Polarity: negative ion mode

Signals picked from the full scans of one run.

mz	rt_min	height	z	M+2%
756.153	4.89	6.1e0	-	-
729.072	4.90	2.9e1	-	-
115.919	4.90	1.9e1	-	-
519.131	4.90	8.1e0	-	-
749.080	4.90	2.3e1	-	-
420.994	4.90	2.3e1	-	-
699.114	4.90	1.9e1	-	-
223.419	4.90	1.7e1	-	-
834.996	4.90	1.6e1	-	-
1467.162	4.90	1.3e1	-	-
465.934	4.91	2.9e1	-	-
780.055	4.91	2.7e1	-	-
207.028	4.91	2.3e1	-	-
402.127	4.91	2.1e1	-	-
833.982	4.91	1.6e1	-	-
777.058	4.91	1.4e1	-	-
727.118	4.91	1.2e1	-	-
385.078	4.91	7.1e0	-	-
420.000	4.91	5.1e0	-	-
457.984	4.92	2.1e1	-	-
481.990	4.93	3.0e1	-	-
121.028	4.93	1.1e1	-	-
524.992	4.93	7.5e0	-	-
753.227	4.94	2.2e1	-	-
102.946	4.96	1.7e1	-	-
429.962	4.96	4.1e0	-	-
173.870	4.96	1.1e1	-	-
518.149	4.97	1.3e1	-	-
804.014	4.97	1.1e1	-	-
802.992	4.98	2.6e1	-	-
943.355	4.98	2.1e1	-	-
117.929	4.98	1.2e1	-	-
203.944	4.98	8.7e0	-	-
349.001	4.99	2.5e1	-	-
162.893	4.99	6.1e0	-	-
112.984	4.99	5.1e0	-	-
445.108	5.00	2.6e1	-	-
525.006	5.01	1.0e1	-	-
146.943	5.05	2.3e1	-	-
681.125	5.05	9.2e0	-	-
